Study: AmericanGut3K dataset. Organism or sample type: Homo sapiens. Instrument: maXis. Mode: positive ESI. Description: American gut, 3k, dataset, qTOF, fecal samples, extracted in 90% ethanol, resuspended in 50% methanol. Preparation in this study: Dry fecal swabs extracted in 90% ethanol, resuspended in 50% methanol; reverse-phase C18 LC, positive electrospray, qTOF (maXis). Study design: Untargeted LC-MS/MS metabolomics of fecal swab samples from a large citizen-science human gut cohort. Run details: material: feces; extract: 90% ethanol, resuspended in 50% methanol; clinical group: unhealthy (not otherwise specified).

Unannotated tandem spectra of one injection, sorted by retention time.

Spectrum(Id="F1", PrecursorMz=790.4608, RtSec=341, ms2=[(89.0616,5),(131.0730,4),(155.0775,5),(173.0933,4),(199.1689,15),(205.0988,5),(215.0779,4),(330.1642,4),(419.1706,5),(420.1893,4),(441.2796,7),(446.2676,8),(479.1902,5),(693.4756,100),(694.4819,35),(695.4810,17),(696.4748,4),(715.5151,8),(741.3444,5),(744.3373,6),(746.5179,4),(780.9583,6)])

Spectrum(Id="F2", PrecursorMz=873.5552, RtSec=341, ms2=[(109.1052,7),(113.0574,8),(133.0856,10),(155.0661,14),(171.1195,9),(197.1351,14),(211.1367,8),(257.2469,10),(338.2245,8),(371.1657,12),(507.1423,8),(556.1703,8),(604.1855,8),(750.2829,11),(776.5723,31),(777.5654,15),(781.4560,10),(781.5290,100),(782.5301,36),(836.9385,8),(839.9745,9),(871.4633,9)])

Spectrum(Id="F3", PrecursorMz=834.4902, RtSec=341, ms2=[(103.0372,6),(133.0872,8),(145.1026,9),(155.0742,7),(169.1961,7),(190.0487,6),(199.1705,10),(363.2247,5),(365.2513,7),(373.1732,5),(397.2701,5),(509.3061,7),(628.3010,6),(644.8646,5),(646.4252,5),(707.3680,6),(734.5534,9),(737.5033,100),(738.4312,7),(738.5008,48),(739.5098,25),(741.5112,6)])

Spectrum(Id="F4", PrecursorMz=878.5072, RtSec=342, ms2=[(123.0827,4),(133.0838,4),(142.0270,4),(173.0825,4),(177.1151,6),(179.1067,4),(200.1712,3),(203.0952,4),(243.8604,4),(387.1421,3),(457.2552,4),(512.8049,3),(575.2963,4),(608.3768,4),(777.5610,8),(781.5308,100),(782.5323,39),(783.5315,10),(829.4453,4),(859.3867,5),(862.4929,6),(875.4778,5)])

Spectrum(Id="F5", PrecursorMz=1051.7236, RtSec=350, ms2=[(155.0679,4),(199.0956,3),(207.0648,2),(269.1774,2),(279.9893,2),(329.2258,2),(371.1593,3),(381.3280,2),(385.1818,4),(608.8806,2),(704.3530,2),(719.3176,2),(741.6063,2),(759.6070,3),(887.6593,2),(905.5430,2),(905.6689,16),(906.6705,6),(941.0609,2),(957.6309,8),(1049.6908,2),(1051.7294,100)])

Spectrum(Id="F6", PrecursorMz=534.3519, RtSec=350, ms2=[(80.0550,7),(107.0891,14),(137.0262,8),(163.1516,7),(175.0978,11),(216.1791,7),(275.2027,21),(279.1782,7),(286.2039,8),(309.2381,7),(333.1985,10),(345.2427,7),(403.2605,8),(419.2798,8),(420.1870,7),(455.2762,8),(455.3021,8),(461.3249,21),(461.8283,7),(477.2312,8),(531.2523,7),(534.3479,100)])

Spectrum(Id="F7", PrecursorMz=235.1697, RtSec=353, ms2=[(164.0798,3),(166.0990,4),(179.1082,28),(180.1096,10),(199.0447,5),(220.1256,4),(224.8826,2),(235.1718,100)])

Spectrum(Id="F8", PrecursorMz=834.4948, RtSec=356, ms2=[(102.0672,5),(133.9940,4),(135.1134,4),(145.1044,8),(149.1336,4),(155.0711,10),(197.1336,4),(209.1217,4),(319.2463,4),(321.1203,7),(338.2329,4),(395.2279,4),(473.3081,5),(480.3385,4),(577.8497,4),(647.4301,5),(691.3097,4),(737.5032,100),(738.5049,36),(739.5026,22),(751.3572,8),(832.4281,5)])

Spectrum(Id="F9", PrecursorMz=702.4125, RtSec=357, ms2=[(87.0450,4),(199.0946,4),(259.1931,4),(286.9391,3),(309.2151,4),(351.2495,4),(385.1881,4),(397.1727,4),(428.2771,3),(510.8871,5),(537.9791,4),(585.3475,4),(587.4091,10),(590.3519,4),(605.4244,100),(606.3076,4),(606.4297,69),(606.5057,5),(621.3950,5),(627.4378,6),(652.3912,6),(698.7450,4)])

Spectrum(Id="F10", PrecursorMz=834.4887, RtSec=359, ms2=[(133.0861,4),(177.1141,2),(277.0910,2),(279.2162,4),(599.3065,2),(719.4822,3),(732.5750,3),(733.5579,3),(734.5584,4),(737.5032,100),(738.5085,42),(739.5077,11),(759.3987,2),(759.5645,3),(760.3849,3),(817.4641,3),(831.5035,3)])

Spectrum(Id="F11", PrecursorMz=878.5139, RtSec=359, ms2=[(133.0877,3),(166.0901,2),(221.1399,3),(356.7378,2),(381.1813,2),(385.1781,3),(494.3192,2),(505.8743,2),(533.3433,3),(626.7313,2),(763.5204,4),(777.5653,2),(781.5336,100),(782.5342,45),(783.5378,17),(784.5284,6),(874.6082,2)])

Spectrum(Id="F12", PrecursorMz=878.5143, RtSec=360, ms2=[(143.0875,2),(169.1220,2),(343.2017,2),(447.2353,2),(452.2623,2),(563.2893,3),(622.6487,2),(763.5270,4),(776.5734,4),(777.3826,4),(777.5753,6),(778.5851,5),(780.9621,2),(781.5308,100),(782.5339,41),(783.5334,7),(861.4887,3),(878.5269,2)])

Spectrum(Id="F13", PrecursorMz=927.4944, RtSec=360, ms2=[(133.0959,3),(147.0719,3),(155.0696,4),(169.1024,4),(177.1096,4),(219.1198,3),(249.1337,3),(371.1374,4),(544.0070,3),(546.2802,4),(632.4684,4),(807.5423,9),(825.5560,12),(826.5540,31),(827.5569,12),(828.5558,6),(847.6166,8),(864.3998,5),(923.0482,3),(924.5565,3),(925.4426,17),(927.4905,100)])

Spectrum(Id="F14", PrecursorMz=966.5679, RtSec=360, ms2=[(89.0594,6),(133.0855,4),(185.1050,2),(189.1647,2),(216.1553,2),(385.1812,3),(389.1452,3),(395.1301,3),(437.2117,2),(522.3639,2),(541.7925,4),(543.1428,2),(667.3600,3),(782.4084,2),(844.5169,2),(851.5580,3),(853.3529,2),(865.6277,5),(869.5803,100),(870.5839,32),(871.5825,15),(898.0687,2)])

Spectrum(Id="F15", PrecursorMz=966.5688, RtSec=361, ms2=[(89.0580,3),(113.0546,3),(133.0841,6),(155.0716,4),(294.0688,3),(309.1919,3),(385.1757,3),(387.1818,5),(525.2185,5),(562.3304,3),(799.4406,3),(851.5952,3),(865.6056,3),(869.5820,100),(870.4803,6),(870.5831,35),(871.5903,17),(872.5897,4),(891.6321,3),(949.0175,3),(958.2224,3),(962.9098,4)])

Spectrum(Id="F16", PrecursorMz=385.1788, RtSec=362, ms2=[(85.0650,10),(95.0844,10),(127.0372,7),(149.0237,6),(185.0281,6),(199.1168,7),(205.1157,10),(205.1861,6),(207.0876,8),(219.1316,9),(232.1046,6),(281.1366,6),(308.1621,7),(342.2117,5),(343.8592,6),(347.2197,4),(359.2277,6),(360.2160,4),(361.2321,7),(383.1157,6),(385.1779,100)])

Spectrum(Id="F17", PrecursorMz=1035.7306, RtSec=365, ms2=[(109.1050,2),(113.0551,2),(148.0004,2),(155.0713,7),(187.0630,2),(213.0727,2),(249.1307,2),(385.1830,3),(451.2354,2),(660.0326,2),(744.6069,2),(813.6762,2),(865.4777,2),(871.6525,2),(873.6756,2),(889.6796,15),(890.6788,10),(891.7000,2),(892.6957,2),(952.9121,3),(989.1232,2),(1035.7302,100)])

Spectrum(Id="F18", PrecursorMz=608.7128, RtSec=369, ms2=[(80.0551,16),(85.1026,29),(89.0605,62),(121.0661,38),(133.0854,94),(177.1119,89),(188.1040,23),(210.1195,18),(221.1403,23),(232.1319,23),(247.2076,21),(254.1424,19),(291.2314,41),(355.2271,17),(407.2029,17),(451.2318,31),(601.0553,18),(601.3881,18),(603.0387,17),(606.7206,31),(607.0560,27),(608.7124,100)])

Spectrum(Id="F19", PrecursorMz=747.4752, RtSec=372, ms2=[(87.0457,4),(89.0596,12),(121.0644,3),(124.0816,2),(133.0868,17),(144.0774,2),(175.0970,4),(177.1120,9),(221.1391,5),(227.2014,100),(228.2053,18),(247.2039,4),(291.2314,5),(451.2295,2),(551.3024,3),(729.5007,9),(735.9736,2),(738.4601,2),(744.4921,10),(744.9976,9),(745.4985,5),(747.4786,24)])

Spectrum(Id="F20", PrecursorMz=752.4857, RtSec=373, ms2=[(89.0609,3),(133.0867,3),(177.1151,2),(227.2013,3),(228.2043,2),(551.3048,3),(749.4509,12),(749.9555,12),(750.4554,7),(750.9554,2),(752.4864,100)])

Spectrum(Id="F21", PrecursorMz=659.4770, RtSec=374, ms2=[(89.0600,6),(133.0867,8),(177.1118,3),(227.2016,100),(228.2052,13),(641.4464,8),(642.4479,3),(659.4760,14)])

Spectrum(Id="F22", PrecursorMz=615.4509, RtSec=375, ms2=[(89.0597,5),(133.0866,5),(177.1131,2),(227.2017,100),(228.2046,14),(597.4222,11),(598.4222,3),(615.4511,11)])

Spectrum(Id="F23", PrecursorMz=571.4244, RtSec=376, ms2=[(89.0598,4),(133.0865,6),(177.1123,2),(227.2012,100),(228.2048,15),(553.3947,14),(554.3984,5),(571.4249,9)])

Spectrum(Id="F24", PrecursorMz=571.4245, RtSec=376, ms2=[(89.0602,4),(133.0859,5),(177.1122,2),(227.2014,100),(228.2051,15),(553.3948,22),(554.3983,7),(571.4249,14)])

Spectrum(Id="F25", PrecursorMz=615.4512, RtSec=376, ms2=[(89.0605,4),(133.0859,6),(227.2013,100),(228.2048,15),(597.4218,12),(598.4260,4),(615.4504,13)])

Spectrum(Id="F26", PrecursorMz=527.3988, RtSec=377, ms2=[(89.0607,3),(133.0867,3),(227.2017,100),(228.2051,16),(509.3701,13),(510.3735,5),(527.3994,5)])

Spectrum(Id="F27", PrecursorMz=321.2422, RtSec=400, ms2=[(89.0602,5),(101.0967,5),(130.0013,7),(133.0924,9),(135.1190,5),(151.0998,12),(155.9718,6),(260.1660,7),(302.2462,8),(319.1388,5),(319.2025,4),(319.3111,4),(321.2389,100)])

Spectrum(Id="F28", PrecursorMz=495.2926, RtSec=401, ms2=[(85.0647,3),(85.1034,3),(89.0606,3),(95.0899,4),(121.0975,3),(149.1305,4),(151.0728,4),(155.0132,3),(177.1141,4),(203.1310,3),(223.1725,3),(254.2245,3),(315.2326,4),(353.2592,3),(373.2702,4),(375.2586,7),(376.2484,3),(435.2751,27),(436.2755,8),(450.3162,7),(493.3168,16),(495.2957,100)])

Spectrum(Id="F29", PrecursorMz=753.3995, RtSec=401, ms2=[(89.0581,23),(199.1365,13),(307.2648,14),(325.2732,36),(451.3156,23),(453.3101,16),(511.3376,14),(513.3185,20),(571.3602,15),(573.3334,34),(574.3437,15),(631.3639,18),(633.3582,26),(634.3715,16),(691.4198,14),(693.3923,27),(694.3902,21),(749.4688,42),(750.4744,40),(751.4178,38),(751.5038,22),(753.3990,100)])

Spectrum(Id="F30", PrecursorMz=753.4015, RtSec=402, ms2=[(133.0859,7),(177.1145,9),(199.1222,11),(201.1119,6),(307.2661,8),(316.2166,6),(393.2688,7),(512.3461,7),(513.3146,8),(573.3522,9),(622.6627,7),(631.3944,9),(632.3766,11),(633.3721,9),(691.3967,15),(693.3751,25),(694.3959,10),(749.4757,20),(750.4600,20),(751.4272,32),(751.4848,22),(753.4080,100)])

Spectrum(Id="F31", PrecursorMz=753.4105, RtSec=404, ms2=[(87.0469,6),(89.0610,5),(117.0882,4),(157.1198,4),(166.1673,5),(215.1760,7),(242.2854,4),(326.2711,5),(453.2997,9),(571.3508,4),(572.3605,6),(573.3392,12),(626.7681,4),(633.3793,6),(657.3651,4),(691.4128,7),(693.3923,12),(749.4644,16),(750.4666,10),(751.4254,45),(751.5037,13),(753.4060,100)])

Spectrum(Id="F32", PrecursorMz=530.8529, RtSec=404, ms2=[(83.0848,14),(113.0887,17),(135.1077,16),(144.0749,43),(159.0930,15),(167.0925,17),(168.1086,18),(231.2030,16),(255.2316,100),(256.2368,39),(257.2310,15),(302.9498,15),(337.2758,18),(367.2119,22),(409.2912,16),(412.2719,15),(419.8396,15),(445.0350,18),(522.8351,14),(528.3099,17),(529.2919,38),(529.3296,27)])

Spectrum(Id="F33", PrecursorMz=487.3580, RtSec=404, ms2=[(95.0893,7),(109.1021,7),(111.1179,8),(149.1322,10),(161.1504,6),(163.1583,7),(226.9502,6),(245.1943,5),(255.2081,11),(255.2224,10),(353.2687,8),(375.1155,6),(377.7004,7),(409.2988,11),(413.2939,6),(425.3006,7),(444.9742,6),(445.0986,6),(469.3228,7),(484.9587,6),(485.3157,12),(487.3592,100)])

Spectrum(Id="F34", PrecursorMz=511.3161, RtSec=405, ms2=[(89.0599,14),(123.0797,6),(124.0807,7),(133.0903,10),(148.0884,7),(155.0988,9),(188.1158,10),(197.1329,7),(225.1871,6),(232.1304,8),(255.2334,58),(256.2054,7),(256.2394,24),(273.1837,6),(285.0767,9),(302.1784,6),(331.2492,7),(471.8429,8),(493.3200,6),(493.3753,7),(500.3408,9),(511.3189,100)])

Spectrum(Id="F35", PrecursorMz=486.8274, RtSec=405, ms2=[(95.0858,11),(123.1177,9),(133.0844,10),(134.0885,6),(144.0815,10),(155.0938,7),(166.0905,8),(177.1142,6),(199.1299,7),(217.9657,7),(218.1698,7),(221.1418,11),(255.2313,100),(256.2361,16),(292.2319,6),(307.2763,7),(337.8564,7),(353.2638,8),(373.2351,8),(393.9425,6),(443.3243,6),(485.3268,9)])

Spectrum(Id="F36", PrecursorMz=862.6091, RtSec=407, ms2=[(89.0594,3),(131.0709,2),(133.0854,8),(177.1136,3),(255.2330,100),(256.2362,18),(845.5914,3),(862.6106,40)])

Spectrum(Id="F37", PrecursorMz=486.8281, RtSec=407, ms2=[(88.0463,6),(89.0596,18),(109.1072,8),(115.0784,6),(119.0768,5),(123.1268,5),(133.0894,16),(151.1512,5),(155.0694,5),(163.1459,5),(166.0918,5),(211.2031,10),(255.2321,100),(256.2358,20),(293.2231,6),(293.2476,5),(299.2562,6),(331.1709,5),(334.2027,5),(421.2552,6),(485.2766,9),(485.3163,12)])

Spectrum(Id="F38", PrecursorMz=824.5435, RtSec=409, ms2=[(255.2314,3),(256.2371,4),(257.2404,2),(595.3343,4),(596.3383,2),(820.5774,3),(821.5887,2),(824.5437,100)])

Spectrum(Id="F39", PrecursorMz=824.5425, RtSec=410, ms2=[(89.0593,1),(255.2340,4),(256.2379,4),(257.2389,1),(595.3246,2),(820.5824,3),(821.6282,1),(824.5427,100)])

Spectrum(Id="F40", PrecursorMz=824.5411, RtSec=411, ms2=[(133.0828,2),(255.2303,5),(256.2386,3),(595.3277,3),(820.5901,5),(824.5428,100)])

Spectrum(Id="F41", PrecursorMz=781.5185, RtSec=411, ms2=[(779.5134,100),(781.5210,10)])

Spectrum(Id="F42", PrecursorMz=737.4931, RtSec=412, ms2=[(735.4861,100),(737.4921,11)])

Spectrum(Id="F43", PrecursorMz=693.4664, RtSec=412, ms2=[(691.4610,100),(693.4656,10)])

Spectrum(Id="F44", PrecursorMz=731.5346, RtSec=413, ms2=[(89.0602,5),(133.0862,4),(177.1121,3),(255.2324,100),(256.2363,15),(507.2774,2),(713.5026,5),(731.5352,20)])

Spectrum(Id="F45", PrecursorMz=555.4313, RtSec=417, ms2=[(89.0595,3),(133.0854,3),(255.2321,100),(256.2361,18),(537.3999,17),(538.4044,6),(555.4304,8)])

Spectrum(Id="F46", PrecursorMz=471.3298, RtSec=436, ms2=[(85.0631,9),(89.0608,6),(109.1009,6),(111.0789,7),(115.0743,5),(124.0972,6),(136.0826,5),(187.1105,6),(235.2095,7),(237.2200,5),(240.8879,5),(253.1272,7),(290.1448,4),(303.1811,7),(304.2710,7),(311.3006,6),(335.3139,6),(409.8048,6),(468.2906,6),(468.3893,5),(469.3242,29),(471.3323,100)])

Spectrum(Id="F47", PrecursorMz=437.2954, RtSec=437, ms2=[(85.1027,19),(89.0601,19),(90.0088,10),(98.9843,100),(115.0762,8),(116.9957,9),(133.0815,8),(165.1686,10),(178.1630,8),(227.2010,8),(233.1720,8),(308.8130,10),(317.2453,15),(333.1107,9),(337.2058,8),(345.1134,7),(348.1710,6),(377.2686,31),(378.2767,10),(423.3310,9),(431.2998,7),(435.3147,19)])

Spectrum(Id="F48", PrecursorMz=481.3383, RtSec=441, ms2=[(83.0850,8),(89.0579,15),(95.0898,5),(131.0701,5),(133.0854,7),(155.1046,10),(177.1139,17),(208.1217,4),(210.1131,4),(233.1456,5),(283.2288,7),(283.2637,100),(284.2680,17),(285.2616,4),(312.3083,4),(383.3479,5),(386.4005,6),(415.2387,4),(449.3763,6),(452.1520,4),(470.3258,7),(478.9523,5)])

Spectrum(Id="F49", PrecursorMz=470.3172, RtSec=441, ms2=[(83.0839,9),(89.0608,10),(133.0872,15),(135.0942,13),(163.1507,9),(203.1801,10),(239.2345,30),(246.8776,10),(283.1790,28),(283.2183,9),(283.2625,100),(284.2662,24),(285.2709,25),(322.3159,10),(426.4532,10),(441.2914,12),(449.2318,11),(451.3646,14),(467.1476,11),(467.1881,11),(468.3547,10),(470.3188,10)])

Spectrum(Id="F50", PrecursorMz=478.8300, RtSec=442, ms2=[(85.1004,7),(89.0610,16),(98.9872,6),(109.1038,5),(143.1085,4),(146.0908,5),(161.0741,6),(166.0916,5),(177.1133,15),(221.1370,5),(240.2322,5),(265.1657,4),(283.2626,100),(284.2657,7),(285.2733,4),(307.2331,6),(397.2438,5),(417.3501,5),(441.3347,4),(453.1737,6),(464.7880,5),(477.3196,6)])

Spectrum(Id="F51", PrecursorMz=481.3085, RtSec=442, ms2=[(80.0568,2),(89.0589,6),(133.0857,11),(139.0819,2),(144.0768,1),(155.0992,3),(177.1109,4),(237.2214,1),(239.1489,1),(239.2442,4),(240.2422,1),(258.3256,2),(265.2561,1),(283.1400,2),(283.2635,41),(284.2678,10),(285.2710,1),(351.7042,1),(434.8799,1),(478.8264,2),(479.3400,6),(481.3065,100)])

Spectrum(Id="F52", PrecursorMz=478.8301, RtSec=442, ms2=[(85.1000,7),(89.0584,4),(97.1022,5),(98.9818,4),(110.1042,4),(115.0751,4),(119.0858,4),(133.0884,10),(137.1295,3),(166.0863,4),(177.1118,4),(178.1065,4),(188.0986,3),(222.1422,5),(283.2087,3),(283.2623,100),(284.2751,5),(351.1948,3),(386.2509,4),(415.2574,3),(421.3276,4),(478.8251,4)])

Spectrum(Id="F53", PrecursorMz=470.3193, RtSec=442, ms2=[(87.0454,6),(89.0600,6),(112.1251,5),(133.0841,8),(137.1329,5),(139.0760,5),(162.1355,5),(188.1037,15),(234.2228,6),(239.1504,6),(240.2323,5),(255.0549,8),(283.2636,100),(284.2602,10),(285.2712,5),(297.2503,6),(317.2416,6),(321.1275,5),(351.2022,5),(413.3281,5),(468.3038,6),(470.3241,5)])

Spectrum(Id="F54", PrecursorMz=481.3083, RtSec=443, ms2=[(79.0578,2),(89.0610,5),(109.1026,2),(133.0868,4),(139.0525,1),(155.0948,2),(177.1133,3),(221.1400,2),(232.1296,2),(239.2404,3),(283.2636,45),(284.2716,7),(312.3030,2),(321.6990,1),(362.7306,1),(415.3410,1),(431.3432,1),(461.5644,1),(470.3161,2),(479.3358,3),(479.3889,2),(481.3076,100)])

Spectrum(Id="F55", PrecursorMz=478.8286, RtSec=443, ms2=[(89.0554,6),(95.0868,12),(119.0860,6),(119.1000,7),(133.0852,7),(177.1119,7),(178.1218,6),(188.1679,5),(210.1204,5),(218.9612,6),(239.2371,6),(240.2075,5),(267.1709,5),(283.2629,100),(284.2661,13),(298.1752,5),(351.2036,8),(410.1793,5),(415.2745,7),(441.7489,6),(452.4007,7),(464.3519,6)])

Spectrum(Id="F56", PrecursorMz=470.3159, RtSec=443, ms2=[(81.0580,10),(81.0730,10),(89.0599,10),(97.1029,9),(113.1345,9),(125.1309,11),(159.0969,11),(171.0620,11),(177.1273,9),(188.1037,11),(205.1561,9),(265.1609,9),(281.1316,9),(283.2630,100),(284.2670,30),(291.2022,9),(314.2068,10),(326.6914,10),(419.2161,9),(422.3519,9),(426.3494,11),(443.2546,9)])

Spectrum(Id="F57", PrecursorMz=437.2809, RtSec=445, ms2=[(80.9722,14),(81.0676,13),(89.0595,17),(98.9853,100),(99.9869,10),(133.0876,16),(134.0902,12),(139.0605,12),(151.1431,14),(175.0852,12),(191.1456,11),(196.0900,15),(223.2062,11),(227.2093,12),(237.1848,12),(269.1782,11),(283.2656,70),(285.2633,10),(377.2663,27),(435.1784,11),(435.3184,20),(435.3889,15)])

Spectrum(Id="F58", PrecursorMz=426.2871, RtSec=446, ms2=[(109.1005,15),(137.0576,26),(157.0980,31),(190.1374,38),(191.1844,17),(239.2425,19),(283.2728,100),(284.2677,24),(287.1719,28),(290.2207,25),(315.2446,19),(322.3011,28),(325.3631,39),(392.3357,17),(409.3100,21)])

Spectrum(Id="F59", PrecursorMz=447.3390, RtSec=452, ms2=[(81.0691,11),(98.9804,5),(103.0380,5),(159.0779,6),(163.0893,5),(176.1174,5),(183.1721,6),(237.8425,4),(239.1453,5),(259.2083,6),(283.2028,6),(283.2648,100),(284.2675,25),(285.2732,4),(323.1397,5),(366.1278,5),(445.2440,11)])

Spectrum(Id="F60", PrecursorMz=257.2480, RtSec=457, ms2=[(83.0483,7),(89.0615,12),(90.0471,5),(99.1166,5),(101.0577,5),(107.0883,8),(117.0880,5),(131.0870,5),(145.1237,13),(149.1219,8),(153.1639,7),(173.1215,9),(201.1821,8),(257.2502,100)])
